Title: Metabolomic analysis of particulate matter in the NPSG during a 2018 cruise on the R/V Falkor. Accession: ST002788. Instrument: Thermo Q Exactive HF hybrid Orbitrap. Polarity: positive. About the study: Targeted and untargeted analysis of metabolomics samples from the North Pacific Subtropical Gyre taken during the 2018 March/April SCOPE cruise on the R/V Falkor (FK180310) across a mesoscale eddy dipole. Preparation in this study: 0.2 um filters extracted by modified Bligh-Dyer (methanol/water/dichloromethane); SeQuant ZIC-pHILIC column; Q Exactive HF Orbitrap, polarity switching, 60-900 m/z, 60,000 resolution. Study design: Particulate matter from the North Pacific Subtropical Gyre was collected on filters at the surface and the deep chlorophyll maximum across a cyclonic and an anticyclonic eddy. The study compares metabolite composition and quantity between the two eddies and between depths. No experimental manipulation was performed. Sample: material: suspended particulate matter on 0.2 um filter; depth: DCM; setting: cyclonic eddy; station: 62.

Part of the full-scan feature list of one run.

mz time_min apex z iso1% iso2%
313.144 4.05 4.6e4 - - -
393.232 4.06 5.0e4 - - -
181.102 4.08 1.7e5 - - -
83.086 4.09 6.8e4 - - -
359.207 4.09 5.7e4 - - -
112.040 4.09 5.1e4 - - -
197.081 4.09 4.9e4 - - -
357.153 4.09 4.6e4 - - -
383.205 4.09 4.3e4 - - -
248.186 4.11 4.9e4 - - -
172.116 4.14 6.8e4 - - -
205.123 4.14 6.0e4 - - -
220.155 4.14 5.1e4 - - -
363.222 4.17 5.7e4 - - -
137.108 4.17 4.9e4 - - -
371.207 4.17 4.3e4 - - -
281.175 4.19 6.3e4 - - -
275.075 4.19 6.1e4 - - -
140.107 4.19 5.5e4 - - -
107.050 4.19 5.4e4 - - -
214.108 4.19 5.4e4 - - -
387.201 4.19 5.3e4 - - -
309.169 4.19 5.1e4 - - -
365.237 4.19 4.9e4 - - -
122.105 4.20 5.8e4 - - -
94.546 4.23 6.7e4 - - -
452.250 4.23 5.4e4 - - -
240.142 4.25 5.7e4 - - -
287.185 4.25 4.5e4 - - -
93.041 4.26 5.9e4 - - -
212.136 4.26 5.1e4 - - -
121.967 4.28 5.2e4 - - -
332.244 4.28 4.2e4 - - -
157.086 4.29 2.3e5 - - -
237.112 4.29 6.9e4 - - -
236.150 4.29 6.0e4 - - -
140.144 4.29 5.7e4 - - -
157.123 4.29 5.4e4 - - -
101.071 4.29 5.4e4 - - -
374.254 4.29 4.6e4 - - -
158.118 4.31 6.9e4 - - -
143.049 4.31 5.8e4 - - -
339.180 4.31 5.5e4 - - -
96.045 4.31 4.2e4 - - -
195.028 4.32 6.5e4 - - -
383.205 4.32 5.1e4 - - -
464.286 4.34 6.0e4 - - -
321.211 4.34 5.8e4 - - -
118.123 4.34 4.9e4 - - -
382.208 4.34 4.4e4 - - -
149.060 4.36 6.4e4 - - -
167.118 4.36 6.0e4 - - -
235.133 4.36 5.9e4 - - -
284.150 4.36 5.3e4 - - -
142.086 4.36 5.0e4 - - -
99.081 4.40 2.2e5 - - -
223.133 4.40 1.4e5 - - -
126.092 4.40 5.4e4 - - -
103.055 4.40 4.1e4 - - -
174.137 4.42 1.5e5 - - -
128.131 4.42 9.8e4 - - -
172.116 4.42 5.4e4 - - -
230.175 4.42 5.3e4 - - -
83.086 4.43 5.8e4 - - -
420.223 4.43 5.5e4 - - -
140.107 4.45 5.7e4 - - -
220.155 4.45 5.1e4 - - -
121.967 4.45 4.7e4 - - -
193.123 4.46 2.4e5 - - -
307.195 4.46 4.9e4 - - -
174.022 4.48 7.2e4 - - -
184.097 4.54 5.9e4 - - -
132.066 4.54 5.3e4 - - -
128.107 4.54 4.5e4 - - -
209.154 4.56 9.9e4 - - -
239.090 4.56 4.9e4 - - -
256.264 4.56 4.7e4 - - -
257.101 4.56 4.6e4 - - -
285.030 4.57 9.9e4 - - -
406.208 4.57 5.3e4 - - -
192.123 4.59 9.2e4 - - -
102.055 4.59 5.7e4 - - -
258.170 4.59 4.7e4 - - -
118.123 4.62 5.3e4 - - -
107.050 4.62 5.2e4 - - -
315.301 4.62 5.0e4 - - -
243.207 4.63 5.2e4 - - -
85.029 4.67 5.8e4 - - -
336.166 4.67 4.7e4 - - -
289.165 4.68 7.5e4 - - -
155.082 4.70 1.1e5 - - -
106.066 4.70 6.4e4 - - -
268.155 4.70 6.0e4 - - -
369.228 4.70 4.6e4 - - -
142.086 4.71 5.7e4 - - -
383.206 4.71 4.2e4 - - -
126.092 4.73 6.4e4 - - -
107.967 4.73 5.5e4 - - -
343.212 4.73 5.2e4 - - -
462.271 4.74 5.3e4 - - -
369.190 4.76 6.2e4 - - -
284.150 4.76 5.3e4 - - -
151.087 4.77 1.4e5 - - -
212.140 4.77 6.1e4 - - -
332.244 4.77 4.9e4 - - -
410.276 4.77 4.5e4 - - -
101.071 4.79 2.8e5 - - -
367.094 4.79 2.6e5 - - -
113.071 4.79 2.2e5 - - -
239.128 4.79 1.8e5 - - -
283.154 4.79 1.6e5 - - -
122.072 4.79 1.5e5 - - -
152.082 4.79 1.3e5 - - -
163.112 4.79 1.2e5 - - -
117.103 4.79 1.2e5 - - -
179.143 4.79 9.1e4 - - -
70.066 4.79 7.5e4 - - -
153.102 4.79 7.2e4 - - -
281.138 4.79 7.1e4 - - -
247.167 4.79 6.6e4 - - -
84.045 4.79 6.0e4 - - -
494.297 4.79 5.8e4 - - -
198.099 4.79 5.0e4 - - -
197.118 4.80 2.8e5 - - -
195.138 4.80 2.6e5 - - -
159.028 4.80 1.7e5 - - -
183.138 4.80 1.0e5 - - -
163.076 4.80 9.6e4 - - -
357.191 4.80 9.2e4 - - -
187.144 4.80 7.0e4 - - -
119.069 4.80 6.4e4 - - -
88.040 4.80 5.4e4 - - -
476.286 4.80 5.2e4 - - -
228.098 4.82 1.1e5 - - -
93.041 4.82 6.5e4 - - -
420.224 4.82 5.6e4 - - -
200.128 4.82 5.3e4 - - -
258.170 4.83 5.2e4 - - -
291.164 4.85 6.0e4 - - -
214.108 4.85 5.5e4 - - -
137.108 4.85 5.5e4 - - -
256.264 4.85 4.7e4 - - -
295.153 4.86 4.8e4 - - -
166.046 4.88 6.0e4 - - -
387.200 4.88 5.5e4 - - -
188.092 4.88 5.0e4 - - -
236.150 4.89 6.2e4 - - -
167.118 4.89 5.6e4 - - -
161.133 4.91 6.5e4 - - -
478.302 4.91 5.0e4 - - -
240.142 4.94 5.1e4 - - -
274.129 4.94 5.0e4 - - -
177.128 4.96 1.3e5 - - -
175.112 4.96 9.8e4 - - -
266.223 4.96 9.5e4 - - -
159.117 4.96 7.5e4 - - -
117.103 4.96 6.8e4 - - -
476.286 4.96 5.0e4 - - -
365.237 4.96 4.8e4 - - -
379.216 4.96 4.8e4 - - -
83.086 4.97 5.6e4 - - -
288.144 4.99 5.0e4 - - -
88.051 5.00 7.9e4 - - -
259.154 5.00 6.0e4 - - -
288.217 5.02 6.2e4 - - -
406.208 5.02 5.9e4 - - -
140.079 5.02 5.8e4 - - -
215.128 5.03 2.5e5 - - -
494.297 5.03 6.2e4 - - -
221.154 5.03 5.5e4 - - -
237.911 5.03 5.2e4 - - -
102.034 5.03 4.6e4 - - -
315.301 5.05 5.6e4 - - -
363.222 5.05 5.6e4 - - -
230.175 5.06 6.0e4 - - -
257.102 5.06 4.7e4 - - -
149.060 5.11 5.4e4 - - -
385.222 5.11 5.2e4 - - -
105.045 5.11 4.8e4 - - -
206.139 5.12 1.1e5 - - -
86.097 5.14 7.8e4 - - -
307.195 5.14 6.7e4 - - -
313.045 5.14 5.9e4 - - -
339.180 5.14 5.4e4 - - -
110.105 5.15 5.7e4 - - -
88.040 5.15 5.2e4 - - -
455.209 5.17 5.3e4 - - -
197.123 5.18 2.7e5 - - -
151.144 5.18 2.1e5 - - -
326.057 5.18 1.4e5 - - -
77.073 5.18 6.0e4 - - -
367.094 5.18 4.9e4 - - -
140.107 5.18 4.9e4 - - -
251.985 5.20 6.4e4 - - -
462.270 5.20 5.6e4 - - -
157.170 5.21 8.0e4 - - -
162.113 5.23 2.2e5 - - -
401.125 5.23 2.0e5 - - -
273.134 5.23 1.2e5 - - -
384.110 5.23 1.2e5 - - -
